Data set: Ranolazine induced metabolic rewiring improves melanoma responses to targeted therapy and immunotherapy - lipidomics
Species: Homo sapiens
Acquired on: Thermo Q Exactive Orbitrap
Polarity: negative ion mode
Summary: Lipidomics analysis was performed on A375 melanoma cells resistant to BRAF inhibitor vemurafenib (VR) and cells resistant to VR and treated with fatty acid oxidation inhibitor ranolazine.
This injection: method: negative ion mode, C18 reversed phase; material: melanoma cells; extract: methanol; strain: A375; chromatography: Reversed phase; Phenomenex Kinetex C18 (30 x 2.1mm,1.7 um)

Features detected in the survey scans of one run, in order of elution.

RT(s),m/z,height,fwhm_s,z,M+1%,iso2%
64,202.0256,4.0e4,81,1,19,-
64,209.0928,7.5e3,10,-,-,-
65,147.0190,7.5e3,4,-,-,-
65,259.0825,7.2e3,2,-,-,-
65,142.0863,7.0e3,6,-,-,-
65,206.0932,7.1e3,2,-,-,-
65,259.0225,6.1e3,4,-,-,-
65,194.9460,6.1e3,3,-,-,-
65,156.1021,5.7e3,3,-,-,-
66,283.0289,7.5e3,14,-,-,-
66,236.9482,7.0e3,9,-,-,-
67,593.1223,6.8e3,3,-,-,-
68,389.2185,7.4e3,10,-,-,-
68,325.0787,7.1e3,3,-,-,-
68,309.1711,5.8e3,4,-,-,-
68,344.2444,1.2e4,19,-,-,-
68,311.2959,8.5e3,10,-,-,-
68,167.1069,8.1e3,8,-,-,-
68,183.0769,7.7e3,8,-,-,-
68,399.2390,6.1e3,4,-,-,-
68,327.1453,7.7e3,3,-,-,-
68,162.9129,6.5e3,8,-,-,-
68,413.2184,6.4e3,4,-,-,-
68,231.9785,6.3e3,4,-,-,-
68,215.8847,6.1e3,4,-,-,-
68,392.9655,6.0e3,6,-,-,-
68,391.1977,5.8e3,4,-,-,-
68,254.9589,5.2e3,5,-,-,-
69,239.0671,1.2e4,46,-,-,-
69,303.2334,7.8e3,9,-,-,-
69,403.2703,7.6e3,9,-,-,-
69,205.1090,6.7e3,6,-,-,-
69,174.9539,2.1e4,69,-,-,-
69,237.9737,1.4e4,13,-,-,-
69,394.9761,7.6e3,4,-,-,-
69,325.1659,6.9e3,8,-,-,-
69,143.0201,6.7e3,11,-,-,-
70,255.2219,1.4e4,4,-,-,-
70,235.9636,8.9e3,12,-,-,-
70,393.9628,8.8e3,11,-,-,-
70,171.1131,6.7e3,4,-,-,-
70,387.1664,5.9e3,4,-,-,-
70,177.9674,2.4e4,74,-,-,-
70,429.0804,1.1e4,6,-,-,-
70,234.9879,6.0e3,10,-,-,-
70,341.1607,5.8e3,4,-,-,-
71,289.0870,1.4e4,7,-,-,-
71,361.2237,1.1e4,26,-,-,-
71,235.1338,1.1e4,26,-,-,-
71,251.1654,8.2e3,7,-,-,-
71,301.2023,1.2e4,37,-,-,-
71,385.1872,8.4e3,17,-,-,-
71,197.1291,7.5e3,9,-,-,-
71,303.1818,7.5e3,9,-,-,-
71,433.2078,6.7e3,4,-,-,-
71,517.2656,5.7e3,4,-,-,-
71,182.9208,5.3e3,3,-,-,-
72,459.1664,1.5e4,7,-,-,-
72,166.0501,6.6e3,3,-,-,-
72,345.2286,1.2e4,43,-,-,-
72,593.1226,7.3e3,8,-,-,-
73,191.9832,7.1e4,89,-,-,-
73,248.5818,1.3e4,11,-,-,-
73,498.1710,8.7e3,8,-,-,-
73,180.0659,7.7e3,24,-,-,-
73,214.9055,6.9e3,6,-,-,-
74,157.0348,6.8e3,19,-,-,-
74,195.9054,6.2e3,8,-,-,-
74,223.1450,1.0e4,11,-,-,-
74,183.0768,7.4e3,3,-,-,-
74,130.0579,7.2e3,11,-,-,-
74,234.1248,7.0e3,3,-,-,-
74,228.1239,7.0e3,5,-,-,-
74,161.0712,6.7e3,3,-,-,-
74,127.0001,6.7e3,3,-,-,-
75,248.0801,3.9e4,10,-,-,-
75,412.9669,3.3e4,5,-,-,-
75,497.1678,2.9e4,11,-,-,-
75,271.9408,1.3e4,72,-,-,-
75,369.1920,8.1e3,10,-,-,-
75,209.0930,6.4e3,4,-,-,-
75,368.9769,1.0e5,5,1,11,-
75,215.0511,1.1e4,22,-,-,-
75,267.1604,7.4e3,7,-,-,-
75,253.1082,7.1e3,13,-,-,-
75,218.0061,6.8e4,101,-,-,-
75,297.2801,1.0e4,13,-,-,-
75,249.1497,9.2e3,22,-,-,-
75,226.1448,7.6e3,5,-,-,-
75,134.0348,5.2e3,4,-,-,-
76,148.9692,8.2e3,20,-,-,-
76,182.9208,7.1e3,11,-,-,-
76,357.1558,6.7e3,3,-,-,-
76,234.9879,5.8e3,2,-,-,-
77,224.0276,9.1e4,9,1,10,-
77,203.0226,5.2e4,100,-,-,-
77,240.0584,3.4e4,11,-,-,-
77,267.1240,8.5e3,21,-,-,-
77,309.1711,8.4e3,12,-,-,-
77,163.0392,6.4e3,3,-,-,-
77,370.9230,8.4e3,15,-,-,-
77,401.1820,7.6e3,4,-,-,-
77,299.0445,6.5e3,16,-,-,-
77,235.9613,1.1e4,51,-,-,-
77,247.8924,9.3e3,15,-,-,-
77,317.1972,8.8e3,16,-,-,-
77,220.9599,8.7e3,26,-,-,-
77,459.2241,8.1e3,9,-,-,-
77,221.1545,7.2e3,4,-,-,-
77,283.2483,7.1e3,10,-,-,-
77,343.1400,6.9e3,8,-,-,-
78,369.1921,9.0e3,9,-,-,-
78,211.9190,8.3e3,27,-,-,-
78,211.9290,7.8e3,5,-,-,-
78,448.1382,7.5e3,7,-,-,-
78,267.1604,7.3e3,6,-,-,-
78,393.9632,7.3e3,9,-,-,-
78,161.0348,6.9e3,9,-,-,-
78,195.0658,6.7e3,5,-,-,-
78,489.2709,9.3e3,12,-,-,-
78,299.0267,7.2e3,4,-,-,-
78,265.1812,7.2e3,4,-,-,-
79,311.2960,8.2e3,9,-,-,-
79,167.1070,7.6e3,9,-,-,-
79,789.5481,6.1e3,3,-,-,-
79,144.8654,6.0e3,8,-,-,-
79,433.2445,8.1e3,14,-,-,-
79,251.1654,7.3e3,8,-,-,-
79,289.1662,6.8e3,5,-,-,-
79,411.2392,2.1e4,4,-,-,-
79,235.9638,9.0e3,18,-,-,-
79,261.1349,8.4e3,15,-,-,-
79,361.1872,7.8e3,10,-,-,-
79,255.1353,7.3e3,6,-,-,-
79,167.1433,5.5e3,3,-,-,-
80,209.1544,7.7e3,17,-,-,-
80,325.1661,6.4e3,3,-,-,-
80,127.0001,6.0e3,5,-,-,-
80,431.3015,5.9e3,3,-,-,-
80,447.1348,3.1e4,16,-,-,-
80,504.0608,2.1e4,4,-,-,-
80,445.2084,8.3e3,7,-,-,-
80,344.2446,7.8e3,5,-,-,-
81,303.2334,7.8e3,5,-,-,-
81,286.1665,7.2e3,4,-,-,-
81,429.2497,6.9e3,16,-,-,-
81,305.1611,6.6e3,4,-,-,-
81,506.0567,5.7e3,2,-,-,-
81,130.0579,7.3e3,5,-,-,-
81,163.0393,6.1e3,4,-,-,-
82,187.0092,9.2e3,36,-,-,-
82,459.2243,7.1e3,4,-,-,-
82,237.9733,1.1e4,6,-,-,-
82,345.1923,7.9e3,14,-,-,-
82,357.1558,7.9e3,6,-,-,-
83,419.2290,9.2e3,9,-,-,-
83,593.1223,7.8e3,3,-,-,-
83,355.2494,7.3e3,4,-,-,-
83,327.2545,6.4e3,3,-,-,-
83,192.8558,8.5e3,3,-,-,-
83,226.1448,6.4e3,5,-,-,-
84,251.0597,1.2e4,8,-,-,-
84,281.1760,8.0e3,14,-,-,-
84,531.2813,6.9e3,9,-,-,-
84,195.9053,6.1e3,2,-,-,-
84,375.2393,1.6e4,14,-,-,-
84,477.2705,1.0e4,9,-,-,-
84,355.1767,1.0e4,22,-,-,-
84,327.1817,9.6e3,26,-,-,-
84,180.1024,6.3e3,4,-,-,-
84,435.1221,4.2e4,4,1,26,32
84,228.1685,9.5e3,42,-,-,-
84,237.9783,8.4e3,2,-,-,-
84,315.2178,7.8e3,2,-,-,-
84,399.2755,5.8e3,6,-,-,-
85,238.9127,1.7e4,66,-,-,-
85,445.1870,1.2e4,27,-,-,-
85,277.1447,9.6e3,24,-,-,-
85,237.1496,7.5e3,2,-,-,-
85,191.1284,1.4e5,3,-,-,-
85,149.0811,8.4e4,4,-,-,-
85,292.0257,5.7e4,4,-,-,-
85,287.9947,3.3e4,4,-,-,-
85,141.0660,2.8e4,3,-,-,-
85,231.9785,2.3e4,4,-,-,-
85,230.9774,1.5e4,59,-,-,-
85,247.1191,1.5e4,4,-,-,-
85,200.0926,1.3e4,2,-,-,-
85,231.1240,1.3e4,15,-,-,-
85,188.1287,1.3e4,3,-,-,-
85,137.0346,1.1e4,7,-,-,-
85,305.1612,1.0e4,4,-,-,-
85,198.1132,9.7e3,6,-,-,-
85,152.0344,9.7e3,46,-,-,-
85,225.1244,9.0e3,4,-,-,-
85,198.0769,8.7e3,2,-,-,-
85,209.1544,8.7e3,5,-,-,-
85,127.0138,8.4e3,7,-,-,-
86,137.0597,9.4e3,37,-,-,-
86,166.0502,8.7e3,16,-,-,-
86,317.1245,8.7e3,11,-,-,-
86,426.0224,8.5e3,4,-,-,-
86,329.1245,7.0e3,4,-,-,-
86,180.0660,1.0e4,8,-,-,-
86,179.0820,1.0e4,7,-,-,-
86,127.0502,8.7e3,2,-,-,-
86,289.1663,7.8e3,6,-,-,-
86,228.1241,7.7e3,7,-,-,-
86,361.1872,9.2e3,9,-,-,-
86,277.1812,9.2e3,3,-,-,-
86,359.2444,7.6e3,6,-,-,-
87,221.0670,1.0e4,2,-,-,-
87,281.1399,9.1e3,6,-,-,-
87,253.1083,8.7e3,16,-,-,-
87,265.1812,7.6e3,5,-,-,-
88,478.2532,1.2e4,22,-,-,-
88,255.2470,1.7e4,38,-,-,-
88,418.9739,1.6e4,3,-,-,-
88,416.0223,1.2e4,2,-,-,-
88,251.1291,9.5e3,23,-,-,-
88,462.9639,9.3e3,2,-,-,-
88,429.2496,9.0e3,12,-,-,-
88,223.0195,8.0e3,10,-,-,-
88,212.1290,6.5e3,3,-,-,-
88,191.1072,2.5e4,74,-,-,-
88,477.2704,8.4e3,4,-,-,-
88,433.2446,7.4e3,4,-,-,-
88,218.9989,7.1e3,3,-,-,-
88,182.9207,6.5e3,2,-,-,-
89,287.2231,2.0e4,36,-,-,-
89,174.8603,1.0e4,14,-,-,-
89,211.9191,7.6e3,6,-,-,-
89,449.2395,6.1e3,4,-,-,-
89,524.6578,4.8e4,4,2,48,-
89,163.0756,1.0e4,48,-,-,-
89,427.2336,7.2e3,5,-,-,-
89,303.2334,6.7e3,3,-,-,-
90,487.6502,5.2e4,3,2,36,-
90,361.2426,1.3e4,56,-,-,-
90,237.9744,1.3e4,14,-,-,-
90,329.1973,9.6e3,40,-,-,-
90,391.1978,9.0e3,9,-,-,-
90,315.2179,8.1e3,7,-,-,-
90,385.2236,8.0e3,5,-,-,-
90,277.1448,7.7e3,8,-,-,-
90,176.8582,5.8e3,3,-,-,-
90,239.1652,2.0e4,79,-,-,-
90,137.8908,9.1e3,8,-,-,-
90,789.5485,8.4e3,9,-,-,-
90,599.3805,6.8e3,3,-,-,-
91,148.9692,8.5e3,13,-,-,-
91,281.1760,8.3e3,6,-,-,-
91,270.1644,6.9e3,37,-,-,-
91,475.2913,6.8e3,2,-,-,-
91,261.1349,6.0e3,2,-,-,-
91,242.1842,2.1e4,43,-,-,-
91,401.1821,9.6e3,21,-,-,-
91,512.6578,8.3e3,3,-,-,-
91,531.2814,8.7e3,5,-,-,-
91,207.1136,8.1e3,2,-,-,-
91,517.2657,8.0e3,13,-,-,-
92,160.9346,2.5e4,73,-,-,-
92,417.2500,9.8e3,4,-,-,-
92,237.9717,9.3e3,6,-,-,-
92,426.0227,8.4e3,5,-,-,-
92,445.2082,7.2e3,4,-,-,-
92,235.9780,5.8e4,8,-,-,-
92,271.1556,1.3e4,28,-,-,-
92,283.1379,1.2e4,2,-,-,-
92,433.2081,1.2e4,38,-,-,-
92,501.2711,1.1e4,17,-,-,-
92,413.2549,8.5e3,5,-,-,-
92,277.1811,7.9e3,3,-,-,-
92,215.0511,7.8e3,2,-,-,-
92,489.2346,7.4e3,8,-,-,-
93,788.5461,1.9e4,27,-,-,-
93,371.2444,1.7e4,29,-,-,-
93,521.1825,1.4e4,2,-,-,-
93,303.1817,9.4e3,17,-,-,-
93,165.0549,8.4e3,7,-,-,-
93,212.1370,8.0e3,7,-,-,-
93,267.1604,7.7e3,10,-,-,-
93,127.0001,7.4e3,3,-,-,-
93,211.9290,7.3e3,12,-,-,-
93,297.2802,7.0e3,7,-,-,-
93,162.9129,6.2e3,4,-,-,-
93,339.1200,1.5e4,10,-,-,-
93,202.0289,9.2e3,6,-,-,-
93,461.2761,9.1e3,5,-,-,-
93,125.0709,9.0e3,9,-,-,-
93,317.1246,8.9e3,8,-,-,-
93,190.0981,8.8e3,7,-,-,-
93,186.1131,8.0e3,3,-,-,-
93,441.2499,6.8e3,4,-,-,-
93,367.2492,5.7e3,4,-,-,-
93,515.2865,8.3e3,6,-,-,-
93,146.8624,7.9e3,4,-,-,-
93,339.1815,7.8e3,10,-,-,-
93,391.1978,7.4e3,4,-,-,-
93,251.1655,7.2e3,5,-,-,-
93,431.3016,7.1e3,4,-,-,-
93,255.2152,6.1e3,2,-,-,-
94,500.6580,8.6e4,3,2,41,-
94,351.1202,1.7e4,13,-,-,-
94,473.2187,1.0e4,8,-,-,-
94,231.1239,7.6e3,3,-,-,-
94,533.2970,7.4e3,7,-,-,-
94,221.0817,1.1e4,9,-,-,-
94,489.2709,9.4e3,9,-,-,-
94,167.1434,8.8e3,16,-,-,-
94,127.0138,6.5e3,6,-,-,-
95,395.2442,1.8e4,4,-,-,-
95,387.2395,7.2e3,3,-,-,-
95,147.0190,7.1e3,5,-,-,-
95,237.9783,6.6e3,2,-,-,-
95,303.2334,1.0e4,10,-,-,-
96,537.6659,2.8e4,3,2,53,-
96,506.9897,1.9e4,2,-,-,-
96,392.9771,1.6e4,3,-,-,-
96,442.9937,1.3e4,3,-,-,-
96,175.9618,7.9e3,7,-,-,-
96,327.2656,3.5e4,3,-,-,-
96,534.9848,1.7e4,2,-,-,-
96,216.9985,1.2e4,3,-,-,-
96,345.1923,9.5e3,11,-,-,-
96,311.1504,8.5e3,12,-,-,-
96,789.5484,8.3e3,3,-,-,-
96,311.1868,8.3e3,30,-,-,-
96,313.1812,7.6e3,2,-,-,-
97,525.2502,5.2e4,16,1,39,-
97,283.2483,9.0e3,13,-,-,-
97,149.0810,7.3e3,6,-,-,-
97,531.2814,7.2e3,5,-,-,-
97,1052.3398,1.4e4,5,-,-,-
97,355.2130,7.2e3,5,-,-,-
97,235.9638,6.5e3,4,-,-,-
97,401.3024,6.2e4,16,1,27,-
97,517.3020,9.4e3,20,-,-,-
97,231.9435,8.2e3,8,-,-,-
97,130.0579,7.7e3,10,-,-,-
97,351.2179,6.6e3,2,-,-,-
98,309.1537,1.3e4,11,-,-,-
98,513.6656,7.3e4,4,2,54,-
98,307.0780,1.4e4,14,-,-,-
98,305.1763,8.4e3,9,-,-,-
99,404.1509,2.7e4,10,-,-,-
99,325.0788,1.2e4,14,-,-,-
99,521.1821,6.0e4,3,1,33,-
99,350.1257,1.7e4,7,-,-,-
99,219.8751,1.4e4,12,-,-,-
99,198.8640,8.3e3,9,-,-,-
99,309.1713,9.9e3,3,-,-,-
99,267.1240,9.1e3,13,-,-,-
100,253.1811,2.9e4,44,-,-,-
100,719.3447,1.3e4,6,-,-,-
100,289.0872,1.2e4,14,-,-,-
100,443.2655,1.1e4,13,-,-,-
100,431.1927,8.8e3,10,-,-,-
100,538.6733,1.0e5,3,2,43,-
100,311.2232,5.7e4,38,-,-,-
100,228.9790,2.5e4,83,-,-,-
100,289.1662,1.1e4,4,-,-,-
100,477.2706,1.0e4,10,-,-,-
100,441.2860,1.0e4,11,-,-,-
100,235.1339,9.6e3,22,-,-,-
100,399.3117,9.4e3,7,-,-,-
101,381.0466,4.5e4,3,-,-,-
101,172.1416,4.5e4,93,-,-,-
101,510.0474,3.9e4,3,-,-,-
101,570.0692,3.4e4,3,-,-,-
101,507.6657,2.5e4,4,2,43,-
101,572.0977,2.4e4,3,-,-,-
101,383.0443,1.9e4,2,-,-,-
101,501.3074,9.5e3,10,-,-,-
101,228.1604,7.8e3,14,-,-,-
101,492.0579,9.4e4,3,1,26,-
101,606.0018,7.3e4,3,1,42,43
101,194.0817,5.1e4,19,-,-,-
101,587.9910,3.2e4,3,-,-,-
101,646.0543,2.9e4,3,-,-,-
101,573.0432,2.8e4,3,-,-,-
101,309.2074,2.0e4,28,-,-,-
101,169.0499,1.3e4,58,-,-,-
101,608.0252,1.0e4,2,-,-,-
101,361.1873,1.0e4,7,-,-,-
101,137.8907,9.7e3,4,-,-,-
101,417.2497,9.5e3,8,-,-,-
101,321.1740,9.5e3,2,-,-,-
101,413.2549,8.6e3,3,-,-,-
101,211.9290,8.2e3,4,-,-,-
102,243.1966,2.7e4,39,-,-,-
102,329.2338,2.5e4,44,-,-,-
102,255.2467,1.7e4,7,-,-,-
102,158.0895,1.6e4,113,-,-,-
102,312.2266,1.3e4,25,-,-,-
102,345.1922,1.3e4,6,-,-,-
102,385.2236,1.2e4,8,-,-,-
102,221.1545,8.8e3,17,-,-,-
102,208.0975,8.0e3,9,-,-,-
102,270.1642,7.6e3,17,-,-,-
